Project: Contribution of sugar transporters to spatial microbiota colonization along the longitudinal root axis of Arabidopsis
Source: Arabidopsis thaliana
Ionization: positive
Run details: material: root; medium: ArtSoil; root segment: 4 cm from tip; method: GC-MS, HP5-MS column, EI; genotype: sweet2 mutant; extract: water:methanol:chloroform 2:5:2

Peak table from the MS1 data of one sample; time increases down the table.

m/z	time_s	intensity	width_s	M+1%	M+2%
236.9	383	2.3e3	1	-	-
157.0	383	1.2e3	1	-	-
193.0	383	2.8e3	1	-	-
208.9	383	2.4e3	2	20	-
282.0	383	1.2e3	2	-	-
123.9	385	1.6e3	2	-	-
122.9	385	1.4e3	1	-	-
173.1	386	4.9e3	1	18	9
102.0	386	1.2e3	1	-	-
117.0	387	7.7e3	2	-	-
83.1	387	5.1e3	2	-	-
129.0	387	3.6e3	2	-	-
159.0	387	1.6e3	2	-	-
109.0	387	1.6e3	3	-	-
160.1	387	7.9e3	1	15	8
145.0	387	7.5e3	2	-	-
98.1	387	5.0e3	2	-	-
144.0	387	4.2e3	2	-	-
143.0	387	3.5e3	2	-	-
99.0	387	1.8e3	2	-	-
146.1	388	4.4e3	6	-	-
154.0	390	3.5e3	2	16	-
170.0	391	5.3e3	1	13	6
120.0	391	2.2e3	1	-	-
217.0	391	3.6e3	1	16	13
102.0	391	2.2e3	2	-	-
68.0	394	1.3e3	1	-	-
173.0	394	1.2e3	2	-	-
146.1	397	4.5e3	3	-	-
187.1	397	2.0e3	2	-	-
129.0	397	1.0e4	1	-	-
115.0	397	8.9e3	2	-	-
143.0	397	6.3e3	2	-	-
160.1	397	5.9e3	1	-	-
111.1	397	5.5e3	2	-	-
67.0	397	4.1e3	2	-	-
173.0	397	4.0e3	1	19	11
61.0	397	3.2e3	2	-	-
144.0	397	2.6e3	2	-	-
109.1	397	6.0e3	2	-	-
